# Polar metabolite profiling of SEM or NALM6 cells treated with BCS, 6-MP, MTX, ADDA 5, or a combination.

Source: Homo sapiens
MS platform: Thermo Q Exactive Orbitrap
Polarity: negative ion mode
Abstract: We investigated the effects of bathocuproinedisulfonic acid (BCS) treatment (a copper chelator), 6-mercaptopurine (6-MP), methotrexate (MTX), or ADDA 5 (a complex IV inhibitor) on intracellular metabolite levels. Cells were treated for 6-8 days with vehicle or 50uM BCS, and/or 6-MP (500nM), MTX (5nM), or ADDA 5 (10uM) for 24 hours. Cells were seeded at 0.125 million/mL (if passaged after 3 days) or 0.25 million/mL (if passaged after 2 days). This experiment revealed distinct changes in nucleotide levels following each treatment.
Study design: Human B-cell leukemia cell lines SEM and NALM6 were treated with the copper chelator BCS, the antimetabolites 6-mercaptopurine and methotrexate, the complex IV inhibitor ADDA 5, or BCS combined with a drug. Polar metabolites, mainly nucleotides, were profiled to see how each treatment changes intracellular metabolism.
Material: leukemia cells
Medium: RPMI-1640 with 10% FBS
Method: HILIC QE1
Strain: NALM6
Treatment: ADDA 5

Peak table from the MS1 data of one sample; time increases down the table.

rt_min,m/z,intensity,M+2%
9.83,348.026,1.2e6,-
9.83,199.983,1.1e6,-
9.83,345.058,1.0e6,-
9.83,255.234,1.0e6,-
9.83,161.046,8.7e5,-
9.83,243.063,8.7e5,-
9.83,394.032,8.2e5,-
9.83,140.035,7.4e5,-
9.83,247.027,6.2e5,-
9.83,361.023,5.8e5,-
9.83,382.966,5.7e5,-
9.83,364.992,5.3e5,-
9.83,197.003,5.3e5,-
9.83,152.989,5.2e5,-
9.83,154.981,4.9e5,-
9.83,382.063,4.8e5,-
9.83,305.033,4.7e5,-
9.83,169.014,4.6e5,-
9.83,332.032,4.5e5,-
9.83,274.026,4.3e5,-
9.83,283.265,4.2e5,-
9.92,80.965,1.7e6,-
9.94,578.961,6.8e6,12
9.94,407.028,5.7e6,-
9.94,349.023,5.2e6,-
9.94,182.010,4.9e6,-
9.94,173.009,4.8e6,-
9.94,392.017,4.5e6,-
9.94,306.986,4.4e6,9
9.94,363.002,4.3e6,-
9.94,138.020,4.1e6,-
9.94,377.018,3.4e6,-
9.94,170.994,3.2e6,-
9.94,425.039,2.9e6,-
9.94,302.052,2.8e6,-
9.94,88.988,2.6e6,-
9.94,123.999,2.0e6,-
9.94,100.041,2.0e6,-
9.94,335.017,1.6e6,-
9.94,117.020,1.6e6,-
9.94,381.982,1.3e6,-
9.94,88.004,1.3e6,-
9.94,379.966,1.2e6,-
9.94,406.032,1.2e6,-
9.94,176.028,1.2e6,-
9.94,348.027,1.2e6,-
9.94,136.041,1.1e6,-
9.94,335.976,1.1e6,-
9.94,129.031,1.1e6,-
9.94,321.047,1.1e6,-
9.94,379.033,1.1e6,-
9.94,351.038,1.1e6,-
9.94,391.034,1.1e6,-
9.94,164.057,1.1e6,-
9.94,166.015,1.0e6,-
9.94,362.006,9.8e5,-
9.94,333.028,9.4e5,-
9.94,146.046,9.3e5,-
9.94,365.085,9.2e5,-
9.94,376.021,8.8e5,-
9.94,74.025,8.7e5,-
9.94,382.966,8.6e5,-
9.94,366.971,8.5e5,-
9.94,113.025,7.7e5,-
9.94,141.019,7.5e5,-
9.94,245.972,7.5e5,-
9.94,338.074,7.4e5,-
9.94,118.015,7.1e5,-
9.94,190.036,6.9e5,-
9.94,172.958,6.7e5,-
9.94,86.025,6.6e5,-
9.94,98.025,6.5e5,-
9.94,365.037,6.3e5,-
9.94,228.997,6.3e5,-
9.94,321.028,6.2e5,-
9.94,198.005,6.0e5,-
9.94,168.991,5.9e5,-
9.94,275.022,5.9e5,-
9.94,170.010,5.6e5,-
9.94,153.031,5.6e5,-
9.94,138.986,5.6e5,-
9.94,424.043,5.4e5,-
9.94,83.025,5.3e5,-
9.94,177.031,5.3e5,-
9.94,259.985,5.3e5,-
9.94,277.057,5.3e5,-
9.94,361.023,5.2e5,-
9.94,320.063,5.2e5,-
9.94,114.020,5.0e5,-
9.94,229.977,5.0e5,-
9.94,266.089,5.0e5,-
9.94,146.010,4.8e5,-
9.94,193.036,4.8e5,-
9.94,243.063,4.6e5,-
9.94,85.005,4.5e5,-
9.94,146.018,4.5e5,-
9.94,168.984,4.4e5,-
9.94,218.031,4.4e5,-
9.94,119.035,4.4e5,-
9.94,185.987,4.3e5,-
9.94,409.100,4.2e5,-
10.08,415.038,1.7e6,-
10.08,228.997,1.0e6,-
10.13,565.049,5.2e6,5
10.13,263.476,3.0e6,-
10.13,426.022,2.8e6,1
10.13,456.994,2.4e6,12
10.13,437.019,2.2e6,4
10.13,306.986,1.7e6,-
10.13,527.958,1.4e6,17
10.13,351.038,1.4e6,1
10.13,257.982,1.4e6,-
10.13,379.033,9.1e5,-
10.13,279.053,8.6e5,-
10.13,458.040,7.3e5,-
10.13,282.020,7.0e5,-
10.13,255.233,6.6e5,-
10.13,307.048,6.2e5,-
10.13,559.909,5.6e5,-
10.13,263.976,4.5e5,-
10.13,392.904,4.4e5,-
10.13,279.451,4.4e5,-
10.13,364.991,4.2e5,-
10.24,415.037,3.7e6,-
10.24,393.012,3.0e6,-
10.24,133.014,2.4e6,-
10.24,426.955,1.5e6,-
10.24,302.052,1.0e6,-
10.24,228.997,9.7e5,-
10.24,458.041,8.9e5,-
10.24,396.961,8.5e5,-
10.24,392.016,7.4e5,-
10.32,368.009,6.9e6,2
10.32,127.004,6.2e6,-
10.32,306.986,3.1e6,10
10.32,426.022,2.3e6,-
10.32,407.028,2.0e6,-
10.32,351.038,2.0e6,-
10.32,565.049,1.9e6,-
10.32,437.019,1.8e6,-
10.32,379.033,1.2e6,-
10.32,255.233,9.2e5,-
10.32,335.017,9.2e5,-
10.32,425.039,9.1e5,-
10.32,576.031,7.8e5,-
10.32,364.991,4.9e5,-
10.32,406.032,4.8e5,-
10.32,350.042,4.8e5,-
10.32,280.029,4.6e5,-
10.32,324.019,4.1e5,-
10.38,163.025,5.3e6,-
10.38,147.030,4.1e6,-
10.40,89.025,6.9e5,-
10.43,128.035,6.5e6,-
10.43,175.025,6.0e6,-
10.43,505.989,5.0e6,-
10.43,306.986,3.0e6,-
10.43,407.028,2.6e6,-
10.43,393.013,2.2e6,-
10.43,351.038,2.1e6,-
10.43,257.982,1.5e6,-
10.43,426.022,1.2e6,-
10.43,199.983,1.2e6,-
10.43,379.033,1.1e6,-
10.43,527.958,9.1e5,-
10.43,366.970,8.6e5,-
10.43,255.233,8.4e5,-
10.43,279.053,8.4e5,-
10.43,425.039,8.1e5,-
10.43,307.048,7.7e5,-
10.43,135.035,6.6e5,-
10.43,565.049,5.2e5,-
10.43,406.032,5.2e5,-
10.43,364.991,4.6e5,-
10.43,322.981,4.3e5,-
10.43,576.031,4.3e5,-
10.51,505.989,2.8e6,-
10.51,257.982,1.1e6,10
10.51,255.233,9.8e5,-
10.51,341.073,8.5e5,-
10.51,366.970,8.0e5,-
10.51,426.021,7.4e5,-
10.57,334.011,7.3e6,35
10.57,306.986,5.5e6,9
10.57,106.996,4.7e6,-
10.57,404.028,4.4e6,26
10.57,246.990,3.3e6,-
10.57,123.999,2.9e6,-
10.57,407.028,2.9e6,-
10.57,422.039,2.6e6,-
10.57,351.038,2.3e6,-
10.57,263.022,2.3e6,-
10.57,261.949,1.8e6,12
10.57,379.033,1.2e6,-
10.57,334.022,1.1e6,-
10.57,403.032,1.1e6,-
10.57,517.998,1.1e6,-
10.57,319.012,1.0e6,-
10.57,426.955,1.0e6,8
10.57,245.994,1.0e6,-
10.57,279.053,1.0e6,-
10.57,316.012,9.3e5,-
10.57,291.017,8.4e5,-
10.57,421.043,7.9e5,-
10.57,456.994,7.9e5,-
10.57,237.025,7.4e5,-
10.57,307.048,7.4e5,-
10.57,365.017,6.9e5,-
10.57,350.042,6.2e5,-
10.57,549.970,6.1e5,-
10.57,262.025,5.9e5,-
10.57,135.035,5.9e5,-
10.57,304.996,5.6e5,-
10.57,426.937,5.4e5,-
10.57,368.977,4.6e5,-
10.57,259.985,4.6e5,-
10.57,317.015,4.3e5,-
10.57,239.004,4.3e5,-
10.57,378.037,4.2e5,-
10.57,248.973,4.2e5,-
10.59,145.014,6.4e6,-
10.59,207.015,6.2e6,-
10.59,127.999,3.4e6,-
10.59,75.009,1.5e6,-
10.59,163.025,1.4e6,-
10.59,191.020,8.5e5,-
10.59,206.031,8.4e5,-
10.59,115.004,7.1e5,-
10.59,89.024,6.7e5,-
10.59,133.014,5.6e5,-
10.68,147.030,4.0e6,-
10.68,111.009,1.5e6,-
10.68,101.024,1.1e6,-
10.68,99.009,7.6e5,-
10.68,188.020,7.1e5,-
10.68,117.019,6.2e5,-
10.84,427.054,6.3e6,4
10.84,313.004,9.6e5,4
10.84,406.044,8.1e5,-
10.84,337.022,6.8e5,-
10.87,425.039,7.0e6,-
10.87,127.004,2.8e6,-
10.87,306.986,1.9e6,-
10.87,138.020,1.9e6,-
10.87,424.042,1.8e6,-
10.87,426.058,1.7e6,-
10.87,257.982,1.1e6,-
10.87,505.989,1.0e6,-
10.87,424.055,9.8e5,-
10.87,362.085,7.0e5,6
10.87,441.051,5.2e5,-
10.87,364.991,4.6e5,-
10.87,426.024,4.2e5,-
10.89,517.998,1.1e6,-
10.89,242.031,6.0e5,-
10.89,409.044,5.9e5,-
10.89,383.017,5.5e5,-
10.89,235.027,5.3e5,-
10.89,267.036,4.8e5,-
10.89,409.099,4.2e5,-
10.89,128.035,5.0e6,-
10.89,304.996,4.7e6,-
10.89,148.955,3.3e6,-
10.89,106.996,1.9e6,-
10.89,182.010,1.7e6,-
10.89,133.014,1.7e6,-
10.89,169.992,1.5e6,-
10.89,263.022,1.2e6,-
10.89,213.982,1.1e6,-
10.89,304.000,9.8e5,-
10.89,233.011,9.0e5,-
10.89,136.040,7.3e5,-
10.89,126.020,6.6e5,-
10.89,278.016,5.6e5,-
10.89,170.010,5.6e5,-
10.89,122.025,5.4e5,-
10.89,296.026,4.2e5,-
10.89,309.016,4.1e5,-
10.92,336.058,8.6e5,-
10.92,366.970,7.6e5,15
10.92,255.233,7.1e5,-
11.00,423.023,1.4e6,-
11.00,202.942,7.3e5,-
11.00,134.047,6.1e5,-
11.00,235.027,4.3e5,-
11.06,306.015,5.2e6,-
11.06,578.960,3.7e6,13
11.06,306.986,3.3e6,11
11.06,105.019,2.8e6,-
11.06,289.001,2.5e6,-
11.06,123.999,2.4e6,-
11.06,169.014,1.9e6,-
11.06,263.022,1.8e6,-
11.06,335.017,1.7e6,-
11.06,313.004,1.6e6,4
11.06,517.998,1.6e6,-
11.06,199.008,1.6e6,-
11.06,233.011,1.3e6,-
11.06,335.062,1.2e6,-
11.06,221.939,1.2e6,-
11.06,245.011,1.2e6,-
11.06,304.012,1.1e6,-
11.06,322.971,1.0e6,9
11.06,406.044,1.0e6,-
11.06,257.982,9.8e5,-
11.06,154.947,9.5e5,-
11.06,278.016,9.4e5,-
11.06,226.932,8.6e5,-
11.06,210.972,8.2e5,-
11.06,546.988,7.8e5,-
11.06,116.983,7.6e5,-
11.06,286.001,7.1e5,-
11.06,149.954,7.0e5,-
11.06,320.991,6.8e5,-
11.06,299.917,6.5e5,-
11.06,382.965,6.3e5,-
11.06,273.006,6.2e5,-
11.06,261.006,5.7e5,-
11.06,201.052,5.7e5,-
11.06,132.995,5.5e5,-
11.06,288.005,5.4e5,-
11.06,124.017,5.0e5,-
11.06,381.981,5.0e5,-
11.06,364.053,5.0e5,-
11.06,185.987,4.9e5,-
11.06,277.001,4.8e5,-
11.06,312.008,4.3e5,-
11.06,262.025,4.3e5,-
11.06,588.076,4.2e5,-
11.06,300.914,4.2e5,-
11.06,340.982,4.1e5,-
11.11,109.041,4.8e5,-
11.17,209.030,4.5e6,-
11.17,129.019,3.5e6,-
11.17,147.030,3.4e6,-
11.17,235.010,2.5e6,2
11.17,133.014,2.2e6,-
11.17,105.019,2.2e6,-
11.17,111.009,1.6e6,-
11.17,89.991,1.1e6,-
11.17,87.009,1.1e6,-
11.17,118.999,9.7e5,-
11.17,96.970,7.7e5,-
11.17,278.016,6.9e5,-
11.17,117.019,6.7e5,-
11.17,166.015,5.6e5,-
11.17,166.975,5.0e5,-
11.17,110.970,4.8e5,-
11.17,90.992,4.8e5,-
11.17,85.030,4.6e5,-
11.17,188.020,4.6e5,-
11.17,161.009,4.2e5,-
11.17,173.009,4.2e5,-
11.17,296.026,4.1e5,-
11.28,94.981,6.3e6,-
11.28,216.015,4.8e6,-
11.28,111.009,2.2e6,-
11.28,101.024,1.8e6,-
11.28,105.019,1.7e6,-
11.28,96.960,1.7e6,-
11.28,99.009,1.0e6,-
11.28,186.004,9.4e5,-
11.28,80.965,9.1e5,-
11.28,75.009,7.6e5,-
11.28,163.025,7.5e5,-
11.28,88.004,7.1e5,-
11.30,191.020,3.7e6,-
11.30,128.035,3.2e6,-
11.30,207.015,8.1e5,-
11.33,123.009,2.9e6,-
11.33,482.962,2.8e6,3
11.33,306.986,1.4e6,-
11.33,402.995,5.6e5,-
11.41,394.965,6.6e6,-
11.41,423.023,7.9e5,-
11.41,257.982,5.4e5,-
11.41,270.992,4.8e5,-
11.41,425.039,4.8e5,-
11.47,216.015,5.9e6,-
11.47,207.015,5.8e6,-
11.47,129.019,4.2e6,-
11.47,147.030,3.3e6,-
11.47,163.025,3.1e6,-
11.47,116.983,2.9e6,-
11.47,101.024,2.1e6,-
11.47,173.009,1.6e6,-
11.47,204.999,1.4e6,-
11.47,133.014,1.3e6,-
11.47,209.030,1.2e6,-
11.47,99.009,9.8e5,-
11.47,186.004,6.9e5,-
11.47,85.030,6.8e5,-
11.47,117.019,6.0e5,-
11.47,166.015,4.9e5,-
11.49,105.019,1.6e6,-
11.49,110.025,7.6e5,-
11.49,115.004,5.3e5,-
11.52,106.996,6.0e6,5
11.52,175.025,4.2e6,7
11.52,423.023,3.2e6,-
